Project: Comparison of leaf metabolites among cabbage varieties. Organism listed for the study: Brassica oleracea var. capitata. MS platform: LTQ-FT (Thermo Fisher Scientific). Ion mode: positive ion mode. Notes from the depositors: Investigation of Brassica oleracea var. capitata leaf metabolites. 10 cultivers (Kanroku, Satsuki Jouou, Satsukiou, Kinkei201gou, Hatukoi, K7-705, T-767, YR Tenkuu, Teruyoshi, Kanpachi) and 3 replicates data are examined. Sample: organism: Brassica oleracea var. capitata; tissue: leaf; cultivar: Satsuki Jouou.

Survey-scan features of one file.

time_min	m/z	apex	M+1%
6.40	618.210	4.7e4	-
6.40	157.096	3.2e4	-
6.40	458.199	3.1e4	-
6.40	723.181	3.0e4	-
6.40	723.162	2.5e4	-
6.40	361.134	1.5e4	-
6.43	705.184	5.0e4	-
6.43	864.319	4.3e4	-
6.43	800.261	3.3e4	-
6.45	490.161	4.9e4	-
6.45	1495.731	3.6e4	-
6.45	432.171	3.5e4	-
6.45	685.208	1.3e4	-
6.50	1386.496	5.9e4	-
6.50	490.170	3.7e4	-
6.50	235.179	3.4e4	-
6.50	503.207	3.2e4	-
6.50	1066.314	2.3e4	-
6.50	489.200	1.6e4	-
6.50	610.260	1.5e4	-
6.52	264.069	5.8e4	-
6.52	264.066	5.6e4	-
6.52	377.041	5.2e4	-
6.52	249.206	2.9e4	-
6.52	832.293	2.4e4	-
6.55	606.187	5.8e4	-
6.55	846.308	4.9e4	-
6.55	707.220	2.9e4	-
6.57	475.176	4.1e4	-
6.57	783.217	2.8e4	-
6.57	381.085	2.3e4	-
6.60	644.143	5.0e4	-
6.60	236.184	3.1e4	-
6.60	235.183	1.9e4	-
6.63	1139.651	4.3e4	74
6.63	448.166	1.4e4	-
6.66	242.087	5.7e4	-
6.66	651.245	3.1e4	-
6.66	609.291	2.7e4	-
6.66	810.900	1.9e4	-
6.69	266.232	3.2e4	-
6.69	609.270	3.1e4	-
6.69	380.022	1.4e4	-
6.69	225.060	1.4e4	-
6.73	377.041	5.9e4	-
6.73	147.076	3.7e4	-
6.73	611.287	2.3e4	-
6.73	263.018	1.1e4	-
6.76	1118.721	5.9e4	63
6.76	810.373	2.1e4	89
6.76	263.012	1.8e4	-
6.76	242.083	1.7e4	-
6.78	811.418	4.0e4	-
6.78	236.184	3.0e4	-
6.78	382.029	1.1e4	-
6.81	379.038	4.2e4	-
6.81	378.043	1.1e4	-
6.84	249.206	4.6e4	-
6.84	1103.700	3.8e4	-
6.88	348.070	5.2e4	-
6.98	377.041	5.3e4	-
6.98	377.068	5.2e4	-
6.98	235.176	3.0e4	-
7.01	1495.741	3.5e4	-
7.03	251.069	4.3e4	-
7.06	810.901	4.6e4	-
7.06	236.184	3.8e4	-
7.09	251.069	4.7e4	-
7.09	223.574	2.2e4	-
7.09	1102.618	1.2e4	-
7.14	266.232	3.0e4	-
7.14	249.206	2.8e4	-
7.19	811.917	3.2e4	-
7.19	294.264	1.7e4	-
7.22	381.079	2.6e4	-
7.22	325.112	1.6e4	-
7.25	378.039	2.6e4	-
7.25	810.438	9.7e3	-
7.31	325.112	2.6e4	-
7.31	198.185	1.2e4	-
7.34	147.076	3.1e4	-
7.34	381.079	2.6e4	-
7.37	810.398	4.0e4	-
7.37	1139.649	3.4e4	-
7.37	266.232	3.3e4	-
7.37	249.206	2.5e4	-
7.37	379.029	8.4e3	-
7.42	379.038	4.6e4	20
7.45	377.041	5.7e4	-
7.45	410.037	1.4e4	-
7.51	810.436	1.2e4	-
7.51	324.206	1.1e4	-
7.51	195.087	9.7e3	-
7.54	150.058	2.4e4	-
7.54	540.945	1.2e4	-
7.54	198.185	1.1e4	-
7.60	230.990	3.8e4	-
7.60	811.401	2.0e4	-
7.60	391.284	1.2e4	-
7.60	325.112	1.2e4	-
7.60	360.141	1.2e4	-
7.65	249.206	2.9e4	-
7.65	540.611	2.8e4	-
7.65	236.184	2.8e4	-
7.65	427.016	1.9e4	-
7.65	381.035	1.9e4	-
7.68	378.026	4.8e4	-
7.68	150.058	1.7e4	-
7.68	361.153	1.1e4	-
7.68	377.068	8.4e3	-
7.71	230.990	5.0e4	-
7.71	266.232	4.6e4	-
7.71	308.091	2.4e4	-
7.74	906.428	1.8e4	113
7.77	423.017	1.8e4	-
7.79	249.206	2.9e4	-
7.79	409.019	1.7e4	-
7.79	610.300	8.4e3	-
7.86	308.091	2.3e4	-
7.86	159.113	1.3e4	-
7.86	147.076	1.1e4	-
7.86	230.986	7.7e3	-
7.86	195.087	7.1e3	-
7.89	437.972	4.5e4	-
7.89	402.087	4.4e4	-
7.89	210.059	2.2e4	-
7.89	552.177	1.7e4	-
7.89	234.061	1.0e4	-
7.92	619.044	2.2e4	-
7.92	631.007	9.6e3	-
7.92	324.206	9.5e3	-
7.95	1495.726	1.5e4	-
7.95	907.430	9.4e3	-
7.98	438.980	4.5e4	-
7.98	210.058	2.0e4	-
7.98	409.019	1.7e4	-
7.98	198.185	1.3e4	-
7.98	309.997	9.9e3	-
7.98	426.008	9.7e3	-
8.00	310.113	1.5e4	-
8.03	1101.735	6.9e3	-
8.08	409.019	1.5e4	-
8.08	437.967	9.0e3	-
8.16	438.980	3.4e4	-
8.16	329.005	9.1e3	-
8.19	236.184	2.6e4	-
8.19	381.035	1.6e4	-
8.22	540.946	2.5e4	-
8.22	441.066	1.9e4	-
8.22	310.113	1.7e4	-
8.25	159.113	2.1e4	-
8.29	382.029	1.7e4	-
8.32	441.066	2.7e4	-
8.32	235.182	2.2e4	-
8.32	324.206	1.2e4	-
8.32	308.000	1.1e4	-
8.32	812.421	8.7e3	-
8.35	236.184	3.3e4	-
8.35	377.068	1.5e4	-
8.35	607.264	7.1e3	-
8.38	381.035	1.7e4	-
8.38	224.185	1.2e4	-
8.44	329.006	1.2e4	-
8.44	195.087	1.2e4	-
8.44	223.570	9.8e3	-
8.51	159.113	2.8e4	-
8.54	540.612	2.8e4	-
8.54	344.082	8.9e3	-
8.57	223.573	8.0e3	-
8.64	441.066	4.9e4	-
8.64	236.184	3.0e4	-
8.64	541.118	1.3e4	-
8.67	424.039	1.8e4	-
8.67	235.182	1.7e4	-
8.67	1118.645	9.4e3	-
8.67	195.087	7.8e3	-
8.67	441.054	7.7e3	-
8.67	402.087	6.8e3	-
8.74	324.207	1.2e4	-
8.74	382.029	1.0e4	-
8.81	359.747	1.0e4	-
8.84	469.353	1.6e4	-
8.84	381.035	1.4e4	-
8.84	324.207	1.2e4	-
8.84	198.185	1.0e4	-
8.84	458.093	7.6e3	-
8.87	382.029	1.4e4	-
8.87	551.852	1.2e4	-
8.87	224.185	1.1e4	-
8.90	308.091	2.9e4	-
8.90	249.206	2.3e4	-
8.93	360.150	2.0e4	-
8.93	391.284	1.1e4	-
8.93	812.418	1.0e4	-
8.93	329.006	6.9e3	-
8.98	377.068	1.6e4	-
9.01	541.280	8.9e3	-
9.07	294.263	8.6e3	-
9.10	259.092	1.1e4	-
9.10	470.357	9.3e3	-
9.10	906.929	8.5e3	-
9.13	171.076	2.4e4	-
9.13	424.039	9.7e3	-
9.13	223.572	7.8e3	-
9.16	539.617	1.0e4	-
9.21	171.076	2.2e4	-
9.21	224.185	1.5e4	-
9.25	259.092	1.2e4	-
9.25	1124.679	1.0e4	-
9.25	657.265	7.5e3	-
9.25	218.066	7.1e3	-
9.28	441.066	1.7e4	-
9.28	381.035	1.2e4	-
9.28	324.206	9.5e3	-
9.31	198.185	9.9e3	-
9.34	207.159	9.0e3	-
9.37	235.183	1.7e4	-
9.37	324.206	1.3e4	-
9.37	195.087	1.0e4	-
9.37	269.812	8.8e3	-
9.37	380.037	7.8e3	-
9.40	469.353	2.3e4	-
9.45	198.185	1.0e4	-
9.45	309.997	8.7e3	-
9.49	210.061	1.5e4	-
9.49	1123.676	1.3e4	-
9.49	382.029	1.3e4	-
9.52	391.283	1.0e4	-
9.52	539.627	9.9e3	-
9.52	294.264	9.7e3	-
9.55	541.281	1.2e4	-
9.55	359.751	8.2e3	-
9.58	1146.752	1.8e4	-
9.58	640.286	6.7e3	-
9.64	198.185	1.2e4	-
9.69	610.210	1.3e4	-
9.72	324.207	1.3e4	-
9.72	391.284	1.0e4	-
9.75	382.029	1.0e4	-
9.75	207.159	9.1e3	-
9.78	236.184	2.4e4	-
9.78	551.351	2.2e4	-
9.78	818.412	1.9e4	-
9.78	1147.755	1.3e4	-
9.78	308.000	1.0e4	-
9.85	469.353	3.1e4	41
9.85	294.263	8.9e3	-
9.88	236.184	3.2e4	-
9.88	539.619	9.6e3	-
9.93	612.208	1.8e4	-
9.96	1120.727	2.1e4	-
9.99	381.035	1.2e4	-
10.02	348.068	1.3e4	-
10.05	198.185	1.2e4	-
10.05	1102.740	1.1e4	-
10.05	1118.645	8.8e3	-
10.07	377.064	4.8e4	-
10.07	377.059	4.0e4	-
10.07	249.206	2.2e4	-
10.07	280.083	2.2e4	-
10.10	224.185	1.4e4	-
10.10	382.029	1.2e4	-
10.10	324.207	1.1e4	-
10.18	409.019	3.8e4	-
10.20	438.980	5.8e4	-
10.20	599.057	1.8e4	-
10.20	402.077	1.5e4	-
10.20	322.076	1.5e4	-
10.20	309.997	1.0e4	-
10.23	210.058	4.6e4	-
10.23	210.060	4.4e4	-
10.23	379.038	3.8e4	-
10.23	234.061	2.3e4	-
10.23	230.990	2.1e4	-
10.23	198.185	1.2e4	-
10.23	1102.622	6.9e3	-
10.23	230.988	6.6e3	-
10.26	437.960	9.8e3	-
10.26	594.114	9.7e3	-
10.26	601.045	9.0e3	-
10.28	409.019	3.7e4	-
10.28	631.007	2.4e4	-
10.28	823.035	1.2e4	-
10.28	402.093	1.1e4	-
10.28	437.968	1.0e4	-
10.28	195.087	9.9e3	-
10.28	907.432	9.0e3	-
10.28	423.017	8.3e3	-
10.31	377.032	1.0e4	-
10.31	801.307	7.7e3	-
10.34	540.612	2.6e4	-
10.38	236.184	2.8e4	-
10.42	329.006	1.3e4	-
10.42	391.284	9.7e3	-
10.42	223.571	7.0e3	-
10.45	224.185	1.0e4	-
10.48	540.946	2.3e4	-
10.48	324.206	1.1e4	-
10.48	1121.728	8.2e3	-
10.57	469.353	2.8e4	-
10.57	613.211	7.0e3	-
10.62	381.035	1.7e4	-
10.62	207.159	7.0e3	-
10.65	539.619	1.5e4	-
10.65	379.029	7.1e3	-
10.65	612.288	6.9e3	-
10.71	609.302	1.6e4	41
10.71	378.043	1.0e4	-
10.71	1119.648	7.6e3	60
10.76	810.937	9.9e3	-
10.79	259.091	1.4e4	-
10.79	309.997	7.9e3	-
10.79	607.264	7.6e3	-
10.82	171.076	5.2e4	-
10.82	332.134	4.5e4	-
10.82	224.185	1.1e4	-
10.82	171.074	1.0e4	-
10.82	259.088	1.0e4	-
10.82	223.576	7.1e3	-
10.85	381.035	1.5e4	-
10.85	182.081	8.2e3	-
10.88	171.077	5.1e4	-
10.88	1146.752	1.9e4	-
10.91	182.081	1.7e4	-
10.91	224.185	1.2e4	-
10.91	812.417	8.2e3	-
10.91	811.902	8.1e3	-
10.91	1104.705	7.6e3	-
10.94	195.088	9.7e3	-
10.99	249.206	1.9e4	-
10.99	391.284	1.2e4	-
11.02	210.060	6.7e3	-
11.06	1123.677	1.6e4	-
11.06	198.185	1.2e4	-
11.12	1118.642	8.6e3	-
11.12	235.183	7.9e3	-
11.15	541.281	1.2e4	-
11.18	209.041	1.4e4	-
11.18	324.206	1.0e4	-
11.18	198.185	9.5e3	-
11.23	249.206	2.0e4	-
11.23	1140.652	9.0e3	-
11.26	182.081	1.1e4	-
11.26	613.148	1.1e4	-
11.26	613.135	1.0e4	-
11.26	308.091	8.6e3	-
11.26	168.015	8.2e3	-
11.28	307.081	3.4e4	27
11.28	307.077	2.4e4	-
11.28	294.264	1.2e4	-
11.28	307.087	1.2e4	-
11.28	308.081	1.1e4	-
11.28	308.000	1.0e4	-
11.31	223.107	9.1e3	-
11.34	551.351	2.0e4	-
11.37	540.612	3.5e4	75
11.37	182.081	1.3e4	-
11.37	1124.680	1.3e4	-
11.37	324.207	1.1e4	-
11.40	249.206	1.7e4	-
11.40	470.356	1.7e4	-
11.40	198.185	9.6e3	-
11.45	266.232	3.0e4	-
11.45	614.205	6.7e3	-
11.51	469.353	3.6e4	-
11.51	236.184	3.1e4	-
11.51	173.128	2.8e4	-
11.51	249.206	1.7e4	-
11.54	195.087	8.8e3	-
11.54	611.213	7.4e3	-
11.57	182.081	1.8e4	-
11.57	381.035	1.6e4	-
11.57	224.185	1.3e4	-
11.60	811.905	1.2e4	-
11.60	755.061	1.1e4	-
11.60	308.000	1.0e4	-
11.64	223.108	1.9e4	-
11.64	753.065	1.3e4	-
11.64	132.101	1.1e4	-
11.69	551.853	1.3e4	-
11.69	1119.647	9.9e3	-
11.69	223.571	7.2e3	-
11.72	173.126	2.2e4	-
11.72	380.300	1.9e4	-
11.72	223.574	8.1e3	-
11.75	263.140	1.6e4	-
11.78	1232.789	2.6e4	-
11.81	810.452	7.4e3	-
11.84	469.353	3.3e4	-
11.84	391.284	1.2e4	-
11.84	641.270	1.0e4	-
11.87	381.035	1.8e4	-
11.87	324.207	1.4e4	-
11.87	309.997	1.1e4	-
11.92	236.184	3.2e4	-
11.92	266.232	3.0e4	-
11.92	811.401	1.8e4	-
11.92	149.074	8.6e3	-
11.92	810.955	6.6e3	-
11.95	811.920	2.2e4	-
